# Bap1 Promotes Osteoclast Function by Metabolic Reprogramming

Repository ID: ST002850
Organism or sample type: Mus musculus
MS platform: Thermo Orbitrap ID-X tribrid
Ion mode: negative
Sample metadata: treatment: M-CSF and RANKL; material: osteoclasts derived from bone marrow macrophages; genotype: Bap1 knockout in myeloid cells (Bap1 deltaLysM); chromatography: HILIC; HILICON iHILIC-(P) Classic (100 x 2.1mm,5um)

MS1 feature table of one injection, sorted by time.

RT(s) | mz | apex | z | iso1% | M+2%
626 | 115.051 | 1.0e4 | - | - | -
626 | 96.960 | 9.6e3 | - | - | -
626 | 126.905 | 9.3e3 | - | - | -
626 | 343.044 | 2.8e3 | - | - | -
626 | 137.024 | 2.5e3 | - | - | -
626 | 365.026 | 1.3e3 | - | - | -
628 | 112.052 | 2.0e4 | - | - | -
628 | 145.098 | 1.4e4 | - | - | -
628 | 173.497 | 4.1e3 | - | - | -
628 | 103.004 | 1.2e3 | - | - | -
630 | 117.030 | 1.3e3 | - | - | -
632 | 572.812 | 1.7e3 | - | - | -
634 | 86.975 | 7.5e3 | - | - | -
634 | 114.936 | 5.4e3 | - | - | -
634 | 174.041 | 1.8e3 | - | - | -
634 | 174.963 | 1.3e3 | - | - | -
634 | 161.082 | 1.2e3 | - | - | -
634 | 113.989 | 1.2e3 | - | - | -
634 | 131.071 | 1.2e3 | - | - | -
636 | 99.020 | 2.1e4 | - | - | -
636 | 123.902 | 1.9e4 | - | - | -
636 | 126.905 | 8.9e3 | - | - | -
636 | 96.977 | 5.9e3 | - | - | -
636 | 141.021 | 3.9e3 | - | - | -
638 | 101.024 | 1.3e4 | - | - | -
638 | 124.007 | 2.2e3 | - | - | -
638 | 159.031 | 1.3e3 | - | - | -
638 | 140.072 | 1.2e3 | - | - | -
639 | 91.030 | 1.5e4 | - | - | -
641 | 96.970 | 1.6e4 | - | - | -
641 | 116.928 | 1.3e4 | - | - | -
641 | 111.020 | 9.2e3 | - | - | -
641 | 393.031 | 2.5e3 | - | - | -
641 | 83.014 | 1.5e3 | - | - | -
643 | 158.925 | 6.2e3 | - | - | -
643 | 178.060 | 5.4e3 | - | - | -
643 | 195.086 | 5.0e3 | - | - | -
643 | 371.050 | 3.4e3 | - | - | -
643 | 525.035 | 2.7e3 | - | - | -
643 | 140.046 | 1.5e3 | - | - | -
643 | 568.996 | 1.5e3 | - | - | -
643 | 174.101 | 1.3e3 | - | - | -
645 | 318.858 | 1.2e4 | - | - | -
647 | 101.024 | 1.3e4 | - | - | -
647 | 156.078 | 2.9e3 | - | - | -
647 | 547.016 | 2.2e3 | - | - | -
647 | 235.079 | 1.3e3 | - | - | -
647 | 590.977 | 1.2e3 | - | - | -
649 | 87.009 | 1.8e4 | - | - | -
649 | 78.959 | 4.7e3 | - | - | -
649 | 125.036 | 4.6e3 | - | - | -
649 | 173.496 | 4.4e3 | - | - | -
649 | 93.019 | 4.0e3 | - | - | -
649 | 141.021 | 3.7e3 | - | - | -
649 | 237.125 | 3.5e3 | - | - | -
649 | 150.056 | 2.9e3 | - | - | -
649 | 149.047 | 1.7e3 | - | - | -
649 | 205.832 | 1.1e3 | - | - | -
651 | 270.813 | 2.8e3 | - | - | -
653 | 155.046 | 3.3e3 | - | - | -
653 | 133.052 | 1.8e3 | - | - | -
653 | 146.036 | 1.3e3 | - | - | -
653 | 158.061 | 1.2e3 | - | - | -
655 | 89.025 | 2.8e4 | 1 | 5 | -
655 | 96.970 | 1.5e4 | - | - | -
655 | 132.868 | 1.2e3 | - | - | -
655 | 156.057 | 1.1e3 | - | - | -
657 | 123.902 | 1.7e4 | - | - | -
657 | 130.087 | 1.7e4 | - | - | -
657 | 91.040 | 1.1e4 | - | - | -
657 | 96.977 | 6.5e3 | - | - | -
657 | 93.019 | 4.1e3 | - | - | -
657 | 147.030 | 3.7e3 | - | - | -
657 | 280.236 | 1.3e3 | - | - | -
659 | 154.947 | 7.1e3 | - | - | -
659 | 174.961 | 3.6e3 | - | - | -
659 | 156.950 | 3.2e3 | - | - | -
659 | 212.835 | 2.8e3 | - | - | -
659 | 392.877 | 2.7e3 | - | - | -
659 | 171.066 | 2.5e3 | - | - | -
659 | 156.951 | 1.7e3 | - | - | -
659 | 121.031 | 1.7e3 | - | - | -
659 | 351.311 | 1.4e3 | - | - | -
659 | 203.835 | 1.2e3 | - | - | -
659 | 201.077 | 1.2e3 | - | - | -
661 | 98.025 | 3.1e4 | - | - | -
661 | 293.176 | 1.7e4 | 1 | 17 | -
661 | 372.902 | 1.4e4 | - | - | -
661 | 91.030 | 1.4e4 | 1 | 8 | -
661 | 115.051 | 1.1e4 | - | - | -
661 | 88.004 | 9.0e3 | - | - | -
661 | 172.958 | 6.9e3 | - | - | -
661 | 235.954 | 6.7e3 | - | - | -
661 | 114.936 | 5.1e3 | - | - | -
661 | 269.212 | 4.3e3 | - | - | -
661 | 592.830 | 2.4e3 | - | - | -
661 | 120.045 | 1.9e3 | - | - | -
661 | 572.813 | 1.4e3 | - | - | -
663 | 116.072 | 8.3e3 | - | - | -
663 | 548.866 | 4.7e3 | - | - | -
663 | 256.906 | 2.8e3 | - | - | -
663 | 163.061 | 1.4e3 | - | - | -
665 | 92.022 | 7.0e3 | - | - | -
665 | 156.942 | 1.7e3 | - | - | -
665 | 215.093 | 1.2e3 | - | - | -
666 | 87.009 | 1.8e4 | - | - | -
666 | 121.041 | 1.7e4 | - | - | -
666 | 108.045 | 2.9e3 | - | - | -
666 | 173.118 | 1.3e3 | - | - | -
666 | 254.221 | 1.2e3 | - | - | -
668 | 83.025 | 3.1e4 | - | - | -
668 | 97.041 | 9.2e3 | - | - | -
668 | 78.959 | 5.1e3 | - | - | -
668 | 120.057 | 3.3e3 | - | - | -
668 | 398.824 | 3.0e3 | - | - | -
668 | 526.887 | 2.7e3 | - | - | -
668 | 74.994 | 2.4e3 | - | - | -
668 | 124.007 | 2.2e3 | - | - | -
668 | 245.093 | 1.9e3 | - | - | -
668 | 151.043 | 1.7e3 | - | - | -
668 | 118.992 | 1.5e3 | - | - | -
670 | 116.928 | 1.5e4 | - | - | -
670 | 96.970 | 1.5e4 | - | - | -
670 | 548.869 | 4.2e3 | - | - | -
670 | 173.497 | 4.0e3 | - | - | -
670 | 570.848 | 3.1e3 | - | - | -
670 | 151.051 | 2.2e3 | - | - | -
670 | 274.916 | 2.1e3 | - | - | -
670 | 272.883 | 2.0e3 | - | - | -
670 | 107.050 | 2.0e3 | - | - | -
670 | 159.103 | 1.7e3 | - | - | -
670 | 132.982 | 1.4e3 | - | - | -
670 | 157.062 | 1.3e3 | - | - | -
672 | 83.025 | 2.9e4 | - | - | -
672 | 112.052 | 2.3e4 | - | - | -
672 | 74.025 | 2.2e4 | - | - | -
672 | 141.021 | 3.8e3 | - | - | -
672 | 432.841 | 1.5e3 | - | - | -
672 | 230.914 | 1.4e3 | - | - | -
672 | 94.001 | 1.3e3 | - | - | -
672 | 294.915 | 1.3e3 | - | - | -
674 | 116.035 | 1.5e4 | - | - | -
674 | 174.962 | 3.6e3 | - | - | -
674 | 139.051 | 3.3e3 | - | - | -
674 | 117.004 | 1.6e3 | - | - | -
674 | 133.051 | 1.4e3 | - | - | -
674 | 140.986 | 1.3e3 | - | - | -
674 | 123.020 | 1.3e3 | - | - | -
676 | 87.009 | 1.8e4 | - | - | -
676 | 93.019 | 4.1e3 | - | - | -
676 | 103.015 | 2.0e3 | - | - | -
678 | 114.020 | 6.1e3 | - | - | -
678 | 570.848 | 3.3e3 | - | - | -
678 | 258.882 | 1.6e3 | - | - | -
678 | 356.907 | 1.2e3 | - | - | -
678 | 192.911 | 1.2e3 | - | - | -
678 | 270.102 | 1.2e3 | - | - | -
680 | 141.067 | 1.8e3 | - | - | -
682 | 101.024 | 1.4e4 | - | - | -
682 | 82.041 | 9.3e3 | - | - | -
682 | 113.036 | 8.3e3 | - | - | -
682 | 90.971 | 4.6e3 | - | - | -
682 | 93.019 | 3.9e3 | - | - | -
682 | 160.025 | 2.5e3 | - | - | -
682 | 162.031 | 1.8e3 | - | - | -
684 | 144.975 | 1.8e4 | - | - | -
684 | 122.036 | 1.8e3 | - | - | -
684 | 171.031 | 1.2e3 | - | - | -
686 | 130.087 | 2.0e4 | - | - | -
686 | 91.040 | 1.1e4 | - | - | -
686 | 116.072 | 9.9e3 | - | - | -
686 | 156.945 | 9.5e3 | - | - | -
686 | 216.925 | 9.1e3 | - | - | -
686 | 394.884 | 8.9e3 | - | - | -
686 | 86.975 | 7.4e3 | - | - | -
686 | 141.021 | 3.5e3 | - | - | -
686 | 101.036 | 2.8e3 | - | - | -
686 | 478.791 | 2.7e3 | - | - | -
686 | 592.832 | 2.4e3 | - | - | -
686 | 156.041 | 2.3e3 | - | - | -
686 | 232.925 | 2.1e3 | - | - | -
686 | 87.020 | 2.0e3 | - | - | -
686 | 249.877 | 1.9e3 | - | - | -
686 | 148.061 | 1.9e3 | - | - | -
686 | 374.879 | 1.8e3 | - | - | -
686 | 133.052 | 1.7e3 | - | - | -
686 | 174.986 | 1.6e3 | - | - | -
686 | 410.859 | 1.5e3 | - | - | -
686 | 152.046 | 1.3e3 | - | - | -
686 | 68.996 | 1.3e3 | - | - | -
686 | 117.037 | 1.1e3 | - | - | -
688 | 89.024 | 3.4e4 | - | - | -
688 | 115.051 | 1.1e4 | - | - | -
688 | 140.035 | 2.2e3 | - | - | -
688 | 112.004 | 2.1e3 | - | - | -
688 | 614.812 | 2.0e3 | - | - | -
688 | 278.887 | 1.7e3 | - | - | -
688 | 151.061 | 1.6e3 | - | - | -
688 | 213.113 | 1.2e3 | - | - | -
688 | 388.876 | 1.2e3 | - | - | -
690 | 116.929 | 1.4e4 | - | - | -
690 | 122.967 | 2.6e3 | - | - | -
692 | 112.052 | 2.2e4 | - | - | -
692 | 82.041 | 9.0e3 | - | - | -
692 | 147.030 | 3.1e3 | - | - | -
693 | 166.957 | 1.8e4 | - | - | -
693 | 87.009 | 1.6e4 | - | - | -
693 | 116.035 | 1.2e4 | - | - | -
693 | 234.936 | 6.6e3 | - | - | -
693 | 416.867 | 6.0e3 | - | - | -
693 | 274.887 | 2.3e3 | - | - | -
693 | 67.030 | 1.4e3 | - | - | -
693 | 243.124 | 1.2e3 | - | - | -
693 | 636.795 | 1.2e3 | - | - | -
695 | 128.035 | 3.4e4 | - | - | -
695 | 130.087 | 1.8e4 | - | - | -
695 | 121.041 | 1.6e4 | - | - | -
695 | 96.970 | 1.4e4 | - | - | -
695 | 256.960 | 2.7e3 | - | - | -
695 | 172.063 | 2.1e3 | - | - | -
695 | 438.849 | 2.0e3 | - | - | -
695 | 224.983 | 1.4e3 | - | - | -
695 | 154.942 | 1.4e3 | - | - | -
695 | 167.046 | 1.2e3 | - | - | -
695 | 177.067 | 1.2e3 | - | - | -
697 | 75.009 | 2.4e4 | - | - | -
697 | 123.902 | 1.5e4 | - | - | -
697 | 101.025 | 1.5e4 | - | - | -
697 | 91.040 | 1.1e4 | - | - | -
697 | 136.052 | 2.2e3 | - | - | -
697 | 145.087 | 1.5e3 | - | - | -
697 | 111.045 | 1.3e3 | - | - | -
697 | 362.898 | 1.3e3 | - | - | -
697 | 202.079 | 1.3e3 | - | - | -
697 | 205.833 | 1.2e3 | - | - | -
699 | 114.936 | 5.6e3 | - | - | -
699 | 84.991 | 5.2e3 | - | - | -
701 | 105.936 | 8.5e3 | - | - | -
703 | 93.019 | 4.0e3 | - | - | -
705 | 258.913 | 2.5e4 | - | - | -
705 | 218.921 | 1.0e4 | - | - | -
705 | 278.942 | 6.4e3 | - | - | -
705 | 94.982 | 3.2e3 | - | - | -
705 | 320.886 | 2.5e3 | - | - | -
705 | 91.024 | 2.0e3 | - | - | -
705 | 256.918 | 1.9e3 | - | - | -
707 | 122.970 | 5.7e3 | - | - | -
707 | 536.812 | 3.1e3 | - | - | -
707 | 600.816 | 2.4e3 | - | - | -
707 | 134.036 | 2.1e3 | - | - | -
707 | 428.872 | 1.6e3 | - | - | -
709 | 204.913 | 3.6e4 | - | - | -
709 | 612.790 | 2.8e4 | - | - | -
709 | 482.874 | 2.6e4 | - | - | -
709 | 160.948 | 2.4e4 | - | - | -
709 | 546.821 | 1.9e4 | - | - | -
709 | 168.962 | 1.4e4 | - | - | -
709 | 166.961 | 1.1e4 | - | - | -
709 | 718.765 | 1.1e4 | - | - | -
709 | 522.860 | 1.0e4 | - | - | -
709 | 458.912 | 9.0e3 | - | - | -
709 | 408.881 | 8.6e3 | - | - | -
709 | 652.793 | 8.6e3 | - | - | -
709 | 144.979 | 8.4e3 | - | - | -
709 | 188.944 | 7.4e3 | - | - | -
709 | 588.829 | 7.4e3 | - | - | -
709 | 228.939 | 6.9e3 | - | - | -
709 | 718.753 | 6.3e3 | - | - | -
709 | 402.885 | 6.3e3 | - | - | -
709 | 368.384 | 6.2e3 | - | - | -
709 | 343.896 | 6.1e3 | - | - | -
709 | 162.964 | 5.9e3 | - | - | -
709 | 652.783 | 5.6e3 | - | - | -
709 | 498.905 | 5.3e3 | - | - | -
709 | 665.783 | 5.2e3 | - | - | -
709 | 373.868 | 5.1e3 | - | - | -
709 | 364.877 | 4.8e3 | - | - | -
709 | 124.983 | 4.8e3 | - | - | -
709 | 164.982 | 4.4e3 | - | - | -
709 | 280.921 | 3.1e3 | - | - | -
709 | 188.947 | 3.0e3 | - | - | -
709 | 414.869 | 2.9e3 | - | - | -
709 | 300.924 | 2.8e3 | - | - | -
710 | 138.999 | 3.6e4 | - | - | -
710 | 506.829 | 3.5e4 | - | - | -
710 | 256.927 | 3.2e4 | - | - | -
710 | 246.981 | 3.1e4 | - | - | -
710 | 482.868 | 2.6e4 | - | - | -
710 | 286.974 | 2.5e4 | - | - | -
710 | 187.955 | 2.5e4 | - | - | -
710 | 167.961 | 2.2e4 | - | - | -
710 | 163.994 | 2.1e4 | - | - | -
710 | 546.829 | 2.1e4 | - | - | -
710 | 178.934 | 2.1e4 | - | - | -
710 | 296.919 | 1.9e4 | - | - | -
710 | 166.994 | 1.9e4 | - | - | -
710 | 128.980 | 1.7e4 | - | - | -
710 | 277.925 | 1.6e4 | - | - | -
710 | 352.946 | 1.6e4 | - | - | -
710 | 522.867 | 1.5e4 | - | - | -
710 | 269.959 | 1.5e4 | - | - | -
710 | 293.920 | 1.4e4 | - | - | -
710 | 237.932 | 1.4e4 | - | - | -
710 | 253.927 | 1.3e4 | - | - | -
710 | 213.971 | 1.3e4 | - | - | -
710 | 392.939 | 1.2e4 | - | - | -
710 | 408.885 | 9.9e3 | - | - | -
710 | 227.948 | 9.8e3 | - | - | -
710 | 230.948 | 9.8e3 | - | - | -
710 | 588.838 | 9.7e3 | - | - | -
710 | 314.900 | 8.7e3 | - | - | -
710 | 359.890 | 8.3e3 | - | - | -
710 | 124.002 | 8.3e3 | - | - | -
710 | 203.987 | 7.8e3 | - | - | -
710 | 824.730 | 7.6e3 | - | - | -
710 | 81.991 | 7.2e3 | - | - | -
710 | 211.953 | 6.9e3 | - | - | -
710 | 272.958 | 6.5e3 | - | - | -
710 | 484.853 | 6.0e3 | - | - | -
710 | 498.899 | 5.5e3 | - | - | -
710 | 324.885 | 5.3e3 | - | - | -
710 | 248.961 | 5.0e3 | - | - | -
710 | 229.966 | 4.8e3 | - | - | -
710 | 319.936 | 4.4e3 | - | - | -
710 | 109.986 | 3.7e3 | - | - | -
710 | 80.012 | 2.5e3 | - | - | -
712 | 355.873 | 3.4e4 | - | - | -
712 | 456.836 | 3.4e4 | - | - | -
712 | 140.978 | 2.7e4 | - | - | -
712 | 432.871 | 2.5e4 | - | - | -
712 | 628.774 | 2.4e4 | - | - | -
712 | 375.868 | 1.9e4 | - | - | -
712 | 352.945 | 1.6e4 | - | - | -
712 | 127.001 | 1.6e4 | - | - | -
712 | 562.801 | 1.5e4 | - | - | -
712 | 538.841 | 1.5e4 | - | - | -
712 | 562.794 | 1.4e4 | - | - | -
712 | 125.981 | 1.0e4 | - | - | -
712 | 232.966 | 9.3e3 | - | - | -
712 | 228.958 | 9.3e3 | - | - | -
712 | 604.812 | 9.0e3 | - | - | -
712 | 168.973 | 8.4e3 | - | - | -
712 | 355.900 | 7.7e3 | - | - | -
712 | 236.931 | 7.0e3 | - | - | -
712 | 166.963 | 6.7e3 | - | - | -
712 | 620.777 | 6.4e3 | - | - | -
712 | 298.906 | 6.3e3 | - | - | -
712 | 408.910 | 6.1e3 | - | - | -
712 | 206.950 | 5.5e3 | - | - | -
712 | 363.887 | 4.8e3 | - | - | -
712 | 250.940 | 4.6e3 | - | - | -
712 | 418.859 | 4.4e3 | - | - | -
712 | 188.945 | 4.4e3 | - | - | -
712 | 131.968 | 4.3e3 | - | - | -
712 | 144.979 | 4.3e3 | - | - | -
712 | 399.883 | 4.2e3 | - | - | -
712 | 340.916 | 3.9e3 | - | - | -
712 | 162.965 | 3.9e3 | - | - | -
712 | 228.940 | 3.6e3 | - | - | -
712 | 118.952 | 2.6e3 | - | - | -
712 | 264.926 | 2.2e3 | - | - | -
712 | 286.925 | 2.2e3 | - | - | -
714 | 408.856 | 3.5e4 | - | - | -
714 | 392.882 | 2.6e4 | - | - | -
714 | 522.809 | 2.4e4 | - | - | -
714 | 522.803 | 2.1e4 | - | - | -
714 | 363.860 | 1.4e4 | - | - | -
714 | 628.764 | 1.4e4 | - | - | -
714 | 498.848 | 1.4e4 | - | - | -
714 | 498.842 | 1.2e4 | - | - | -
714 | 734.739 | 8.5e3 | - | - | -
714 | 98.022 | 7.2e3 | - | - | -
714 | 166.953 | 6.9e3 | - | - | -
714 | 309.894 | 6.8e3 | - | - | -
714 | 203.929 | 5.5e3 | - | - | -
714 | 391.842 | 4.1e3 | - | - | -
714 | 378.863 | 3.8e3 | - | - | -
714 | 112.999 | 3.4e3 | - | - | -
714 | 74.962 | 3.3e3 | - | - | -
716 | 392.881 | 3.0e4 | - | - | -
716 | 284.898 | 3.0e4 | - | - | -
716 | 288.896 | 2.9e4 | - | - | -
716 | 246.904 | 2.8e4 | - | - | -
716 | 432.875 | 2.0e4 | - | - | -
716 | 456.832 | 2.0e4 | - | - | -
716 | 472.811 | 1.9e4 | - | - | -
716 | 472.806 | 1.8e4 | - | - | -
716 | 424.828 | 1.6e4 | - | - | -
716 | 538.783 | 1.6e4 | - | - | -
716 | 644.747 | 1.5e4 | - | - | -
716 | 173.496 | 1.3e4 | - | - | -
716 | 514.822 | 1.3e4 | - | - | -
716 | 448.845 | 1.3e4 | - | - | -
716 | 538.776 | 1.2e4 | - | - | -
716 | 312.876 | 1.2e4 | - | - | -
716 | 371.846 | 1.1e4 | - | - | -
716 | 578.775 | 1.0e4 | - | - | -
716 | 368.841 | 1.0e4 | - | - | -
716 | 269.901 | 9.0e3 | - | - | -
716 | 312.893 | 8.5e3 | - | - | -
